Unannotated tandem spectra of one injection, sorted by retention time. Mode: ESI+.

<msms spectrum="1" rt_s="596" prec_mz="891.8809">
<Mz>88.113 575.502 576.508 577.521 578.515 579.521 602.511 602.536 603.522 604.520 849.708 874.716 874.762 891.878</Mz>
<int>29 20 19 22 36 35 46 15 100 84 14 25 33 46</int>
</msms>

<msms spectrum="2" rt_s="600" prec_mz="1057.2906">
<Mz>225.042 230.240 230.251 268.977 355.068 357.061 432.079 1022.033 1057.298</Mz>
<int>7 7 5 8 21 12 13 10 100</int>
</msms>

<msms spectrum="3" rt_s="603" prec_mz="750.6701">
<Mz>88.113 163.078 343.147 360.188 451.405 479.439 732.726 748.143 750.669</Mz>
<int>77 5 17 6 4 7 2 7 100</int>
</msms>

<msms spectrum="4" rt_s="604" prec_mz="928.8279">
<Mz>88.114 102.128 575.494 599.503 601.516 603.494 623.495 817.512 835.523 863.566 893.639 911.720 911.759 928.824</Mz>
<int>6 25 2 7 6 3 3 2 2 2 5 17 3 100</int>
</msms>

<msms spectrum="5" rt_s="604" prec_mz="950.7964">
<Mz>88.113 493.393 509.375 599.495 601.524 603.528 649.504 774.672 879.749 915.813 932.848 933.757 933.845 950.790</Mz>
<int>14 4 2 2 2 3 2 2 3 2 2 4 2 100</int>
</msms>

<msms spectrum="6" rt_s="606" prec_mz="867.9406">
<Mz>88.113 533.449 535.472 552.506 573.493 575.488 578.518 579.524 580.526 587.500 592.498 606.562 799.667 850.696</Mz>
<int>20 27 87 30 92 24 84 100 64 16 16 17 33 29</int>
</msms>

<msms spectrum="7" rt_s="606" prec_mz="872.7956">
<Mz>572.471 573.482 574.489 575.494 576.504 577.507 597.485 598.487 599.493 600.503 601.506 603.524 837.718 855.729</Mz>
<int>12 34 72 100 64 68 14 52 75 25 33 8 12 90</int>
</msms>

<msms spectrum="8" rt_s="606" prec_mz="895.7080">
<Mz>311.237 548.478 549.489 550.490 573.488 574.491 575.498 576.503 621.491 622.487 623.502 624.510 650.514 878.721</Mz>
<int>12 8 70 100 9 23 9 16 15 23 20 28 12 28</int>
</msms>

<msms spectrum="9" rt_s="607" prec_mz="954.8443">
<Mz>60.083 88.115 102.128 355.071 371.101 372.088 561.463 599.492 601.513 625.508 649.504 937.702 937.754 954.840</Mz>
<int>1 2 33 1 1 1 1 2 3 1 1 2 7 100</int>
</msms>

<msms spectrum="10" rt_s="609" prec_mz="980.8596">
<Mz>100.113 102.128 291.232 329.240 347.251 430.378 445.368 599.501 655.487 945.692 945.804 963.643 963.724 980.856</Mz>
<int>1 27 5 1 1 2 1 1 5 1 1 1 50 100</int>
</msms>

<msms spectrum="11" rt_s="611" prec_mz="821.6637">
<Mz>521.454 522.459 523.469 524.474 547.470 548.473 549.485 550.489 575.501 576.505 577.518 578.520 604.534 804.715</Mz>
<int>27 40 52 77 58 100 23 40 42 84 8 18 7 5</int>
</msms>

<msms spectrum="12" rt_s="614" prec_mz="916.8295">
<Mz>88.114 575.493 577.512 601.517 603.529 605.548 615.496 617.509 899.762 916.822</Mz>
<int>29 1 1 5 23 23 1 2 7 100</int>
</msms>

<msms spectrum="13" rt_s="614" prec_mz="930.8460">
<Mz>60.083 74.099 88.114 102.129 468.357 469.361 605.552 895.847 912.856 913.721 913.773 913.844 913.904 930.840</Mz>
<int>1 1 1 39 1 1 1 1 1 3 1 1 1 100</int>
</msms>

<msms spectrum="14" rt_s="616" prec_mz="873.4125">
<Mz>263.237 313.273 573.485 574.488 575.499 576.505 577.515 599.499 600.506 601.515 602.519 837.729 855.739 856.742</Mz>
<int>4 2 28 4 100 17 15 80 13 20 3 4 29 8</int>
</msms>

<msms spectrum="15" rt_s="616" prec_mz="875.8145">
<Mz>574.489 575.497 576.503 577.509 578.512 579.524 580.526 599.501 600.505 601.509 602.512 603.524 604.527 858.750</Mz>
<int>13 36 73 100 82 12 9 8 34 70 63 14 12 64</int>
</msms>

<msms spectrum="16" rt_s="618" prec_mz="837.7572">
<Mz>537.479 538.490 539.491 540.487 561.483 562.491 563.489 564.502 565.506 566.518 576.498 577.512 578.507 837.756</Mz>
<int>11 10 10 8 3 11 15 15 4 3 5 10 13 100</int>
</msms>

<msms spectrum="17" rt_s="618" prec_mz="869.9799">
<Mz>88.112 89.115 184.074 219.218 553.525 571.459 572.579 574.587 587.511 599.478 768.603 782.561 782.593 852.825</Mz>
<int>11 5 27 8 13 7 23 7 7 3 12 100 51 37</int>
</msms>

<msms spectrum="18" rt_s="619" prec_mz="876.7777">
<Mz>575.488 576.500 577.505 578.512 579.516 580.528 581.531 600.503 601.508 602.511 603.515 604.527 859.750 876.779</Mz>
<int>4 6 11 12 10 3 3 2 6 10 8 3 11 100</int>
</msms>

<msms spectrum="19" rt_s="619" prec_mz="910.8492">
<Mz>563.501 589.517 591.534 599.500 601.516 611.500 612.608 613.517 623.501 625.516 630.616 637.516 892.840 893.756</Mz>
<int>17 100 9 10 16 21 9 23 22 18 9 9 50 38</int>
</msms>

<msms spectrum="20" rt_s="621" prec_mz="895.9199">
<Mz>88.113 89.117 561.488 563.504 575.502 577.518 578.515 580.521 587.494 598.590 601.513 830.657 848.664 860.719</Mz>
<int>100 39 48 66 35 31 47 23 35 26 45 17 14 29</int>
</msms>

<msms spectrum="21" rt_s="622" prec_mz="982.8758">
<Mz>60.082 88.114 102.129 575.505 848.766 965.728 982.872</Mz>
<int>1 2 33 1 2 4 100</int>
</msms>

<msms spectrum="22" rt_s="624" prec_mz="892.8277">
<Mz>88.114 264.267 575.377 575.505 577.513 579.531 591.504 605.552 827.658 832.712 845.676 857.698 875.741 892.822</Mz>
<int>23 1 1 1 9 4 1 6 1 1 2 2 1 100</int>
</msms>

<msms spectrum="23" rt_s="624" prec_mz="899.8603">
<Mz>269.226 287.237 288.240 313.273 339.288 576.507 577.517 578.520 599.500 600.505 602.518 625.517 626.521 882.758</Mz>
<int>7 11 7 8 7 8 63 100 18 36 12 18 41 40</int>
</msms>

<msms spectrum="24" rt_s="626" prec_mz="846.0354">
<Mz>184.071 252.273 352.149 369.352 546.560 572.568 758.538 758.572 828.817</Mz>
<int>13 2 6 23 25 14 14 100 4</int>
</msms>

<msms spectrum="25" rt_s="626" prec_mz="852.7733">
<Mz>551.492 552.507 553.507 554.513 555.517 576.508 577.511 578.510 579.516 580.523 581.530 801.637 817.632 852.783</Mz>
<int>9 17 17 20 6 9 29 40 25 9 6 3 3 100</int>
</msms>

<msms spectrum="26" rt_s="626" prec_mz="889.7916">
<Mz>59.064 263.239 265.254 313.275 573.659 575.498 577.512 591.528 592.531 601.513 602.516 603.526 871.853 889.790</Mz>
<int>5 4 5 4 4 26 24 4 4 28 4 15 4 100</int>
</msms>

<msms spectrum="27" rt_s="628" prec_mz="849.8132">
<Mz>239.237 313.273 548.474 549.485 550.489 551.500 552.505 575.501 576.505 577.516 578.521 603.527 604.535 832.739</Mz>
<int>1 2 2 14 25 29 51 49 100 12 21 2 4 2</int>
</msms>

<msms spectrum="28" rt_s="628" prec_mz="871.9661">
<Mz>184.076 550.493 551.494 552.494 552.530 572.579 574.590 575.508 576.505 578.518 600.601 770.602 784.578 868.898</Mz>
<int>16 34 47 19 14 14 28 48 100 36 16 23 84 14</int>
</msms>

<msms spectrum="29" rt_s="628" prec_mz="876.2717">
<Mz>263.237 265.253 313.274 575.502 576.505 577.517 578.519 601.517 602.520 603.533 604.535 840.749 858.760 872.974</Mz>
<int>3 2 2 50 91 45 83 47 100 5 8 3 16 2</int>
</msms>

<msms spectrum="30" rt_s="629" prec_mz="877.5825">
<Mz>575.498 576.504 577.509 578.517 579.522 580.529 601.516 602.519 603.521 604.528 605.536 606.544 859.762 860.761</Mz>
<int>24 70 100 94 75 23 17 71 96 38 7 3 11 8</int>
</msms>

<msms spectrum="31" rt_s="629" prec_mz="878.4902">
<Mz>575.498 576.502 577.506 578.512 579.521 580.524 601.511 602.519 603.524 604.528 605.528 842.766 860.762 861.765</Mz>
<int>12 38 73 100 68 57 8 37 76 67 10 7 18 4</int>
</msms>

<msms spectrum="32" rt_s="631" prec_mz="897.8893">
<Mz>580.525 598.493 598.588 599.499 600.501 600.583 600.607 615.635 617.635 623.506 810.589 880.730 880.835 880.880</Mz>
<int>15 18 100 23 17 15 90 13 17 13 75 28 36 12</int>
</msms>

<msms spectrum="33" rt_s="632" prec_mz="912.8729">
<Mz>264.269 269.225 287.236 565.518 591.532 599.501 611.498 613.514 614.620 615.530 625.517 627.532 894.857 895.768</Mz>
<int>11 7 11 7 100 7 6 28 14 9 27 8 69 23</int>
</msms>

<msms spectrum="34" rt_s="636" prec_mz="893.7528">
<Mz>59.064 323.107 324.094 551.513 575.500 577.518 589.520 591.531 601.517 846.666 858.710 876.702 888.846 893.745</Mz>
<int>4 3 3 4 8 5 15 8 16 11 6 5 4 100</int>
</msms>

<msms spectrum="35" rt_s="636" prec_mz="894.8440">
<Mz>59.063 88.113 551.492 577.526 578.496 578.525 578.549 593.365 847.647 859.696 859.727 859.767 877.705 894.834</Mz>
<int>1 21 4 7 1 2 2 1 1 3 2 1 4 100</int>
</msms>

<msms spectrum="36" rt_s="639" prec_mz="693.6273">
<Mz>147.117 148.118 161.133 162.136 175.148 244.215 248.246 288.276 369.351 370.354 371.357 372.360 676.596 693.624</Mz>
<int>3 2 2 3 2 2 1 2 27 85 100 38 3 41</int>
</msms>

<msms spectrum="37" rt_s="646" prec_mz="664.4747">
<Mz>177.111 369.343 383.129 439.209 552.331 608.383 608.419</Mz>
<int>10 100 20 16 6 19 25</int>
</msms>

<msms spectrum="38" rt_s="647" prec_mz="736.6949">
<Mz>88.076 88.113 116.143 179.005 371.013 431.282 449.284 465.285 701.524 701.570 718.600 719.569 719.584 736.688</Mz>
<int>7 97 2 2 1 5 5 2 2 17 3 9 7 100</int>
</msms>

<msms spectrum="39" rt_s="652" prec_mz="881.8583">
<Mz>551.503 552.505 577.518 578.521 579.523 580.529 581.539 582.542 605.546 606.550 607.555 608.562</Mz>
<int>15 23 8 35 76 91 64 49 6 37 91 100</int>
</msms>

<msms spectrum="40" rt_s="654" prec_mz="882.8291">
<Mz>551.494 552.504 553.511 577.518 579.533 579.554 580.530 581.529 582.533 605.545 607.563 608.562 609.568 882.827</Mz>
<int>7 8 7 19 12 5 11 12 8 22 10 20 20 100</int>
</msms>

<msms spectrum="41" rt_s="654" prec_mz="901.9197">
<Mz>252.268 576.500 600.502 601.519 601.540 602.517 602.623 603.538 604.525 604.554 604.637 883.755 883.791 884.879</Mz>
<int>16 12 15 35 9 84 100 35 23 30 18 10 21 46</int>
</msms>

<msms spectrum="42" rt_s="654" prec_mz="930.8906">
<Mz>265.252 575.502 577.517 601.516 603.532 605.547 607.563 629.548 631.563 633.580 657.578 895.806 913.818 927.853</Mz>
<int>2 5 2 13 64 16 1 34 100 26 8 2 12 2</int>
</msms>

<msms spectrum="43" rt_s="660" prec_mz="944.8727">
<Mz>165.091 441.368 575.499 589.516 601.521 603.533 617.548 631.560 643.558 645.581 647.593 657.584 671.591 857.730</Mz>
<int>5 8 11 9 4 27 12 11 5 66 21 4 11 100</int>
</msms>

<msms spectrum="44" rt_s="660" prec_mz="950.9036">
<Mz>88.115 102.130 313.254 369.355 599.492 650.608 667.553 679.562 861.696 879.738 933.769 950.902</Mz>
<int>6 29 3 9 10 2 2 4 4 23 21 100</int>
</msms>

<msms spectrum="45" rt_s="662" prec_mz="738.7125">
<Mz>88.079 88.114 367.336 369.345 381.364 450.421 530.495 580.520 641.517 703.569 703.615 721.570 721.598 738.702</Mz>
<int>4 60 4 7 4 8 10 5 8 9 7 6 4 100</int>
</msms>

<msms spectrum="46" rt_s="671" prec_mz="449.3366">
<Mz>59.065 59.908 301.002 449.342</Mz>
<int>57 4 4 100</int>
</msms>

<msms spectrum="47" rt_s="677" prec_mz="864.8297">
<Mz>369.346 537.535 563.533 563.552 565.552 577.513 579.531 591.571 593.589 605.547 619.606 782.581 847.802 864.827</Mz>
<int>8 6 18 4 92 23 6 100 4 10 4 6 15 72</int>
</msms>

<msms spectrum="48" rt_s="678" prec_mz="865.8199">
<Mz>563.546 564.541 565.553 566.558 577.528 578.516 591.571 592.571 620.601 780.547 783.586 848.779 848.816 865.830</Mz>
<int>14 30 48 100 4 19 34 84 8 17 6 23 26 98</int>
</msms>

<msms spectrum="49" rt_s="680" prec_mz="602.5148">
<Mz>88.112 427.312 482.204</Mz>
<int>100 10 10</int>
</msms>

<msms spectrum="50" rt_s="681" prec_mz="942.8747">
<Mz>369.348 573.486 599.499 601.512 619.605 643.599 645.616 647.629 669.572 669.612 669.636 671.630 925.854 942.867</Mz>
<int>3 3 5 5 3 23 45 6 2 8 2 9 15 100</int>
</msms>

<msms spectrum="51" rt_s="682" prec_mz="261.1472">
<Mz>98.976 99.980 101.964 140.000 141.004 158.996 159.032 159.999 160.037 177.002 178.011 201.024 201.060 219.094</Mz>
<int>100 33 7 13 17 11 9 10 5 6 10 9 9 13</int>
</msms>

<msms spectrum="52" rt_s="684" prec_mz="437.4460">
<Mz>59.061 88.115 149.023 256.964 377.181</Mz>
<int>4 55 36 100 19</int>
</msms>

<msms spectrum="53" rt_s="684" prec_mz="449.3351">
<Mz>59.062 449.338</Mz>
<int>100 18</int>
</msms>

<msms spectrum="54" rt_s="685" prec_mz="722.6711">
<Mz>133.083 161.133 175.148 189.165 215.171 243.206 291.239 369.349 607.565 705.483</Mz>
<int>5 6 6 4 1 3 11 100 12 51</int>
</msms>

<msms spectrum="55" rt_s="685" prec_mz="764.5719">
<Mz>60.083 102.129 579.526 764.567</Mz>
<int>2 12 30 100</int>
</msms>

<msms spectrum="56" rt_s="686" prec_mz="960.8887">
<Mz>102.127 575.502 577.516 603.517 605.584 659.586 661.594 661.620 663.625 687.625 687.653 689.639 943.793 960.888</Mz>
<int>4 18 5 4 3 4 3 6 10 11 4 4 4 100</int>
</msms>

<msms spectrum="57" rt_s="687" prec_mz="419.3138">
<Mz>71.087 85.104 88.113 149.023 180.980 293.178 298.955 314.895 358.952 375.045</Mz>
<int>23 23 18 96 10 100 20 28 61 23</int>
</msms>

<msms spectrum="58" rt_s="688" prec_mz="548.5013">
<Mz>102.129 105.003 107.051 149.059 167.068 219.173 419.352 451.360 468.388 475.412 531.398 531.433 531.472 548.499</Mz>
<int>11 9 19 52 26 10 100 9 48 94 51 20 8 55</int>
</msms>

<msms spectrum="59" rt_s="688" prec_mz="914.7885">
<Mz>165.091 179.107 429.378 486.428 832.580 896.713 914.798</Mz>
<int>13 1 7 25 1 1 100</int>
</msms>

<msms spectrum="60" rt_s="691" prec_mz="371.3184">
<Mz>59.062 88.113 101.058 129.055 166.950 250.978 259.196 268.273 268.974 310.896 311.120 354.329 354.366 355.069</Mz>
<int>33 30 33 42 41 24 27 28 100 22 46 42 23 23</int>
</msms>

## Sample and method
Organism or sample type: Homo sapiens
Study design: Plasma lipidomics of patients with metabolic syndrome across several clinic visits, compared with control subjects. Pooled plasma, experiment pools and lipid standards serve as quality controls.
Material: plasma
Clinical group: metabolic syndrome
Time: visit 4
Dataset: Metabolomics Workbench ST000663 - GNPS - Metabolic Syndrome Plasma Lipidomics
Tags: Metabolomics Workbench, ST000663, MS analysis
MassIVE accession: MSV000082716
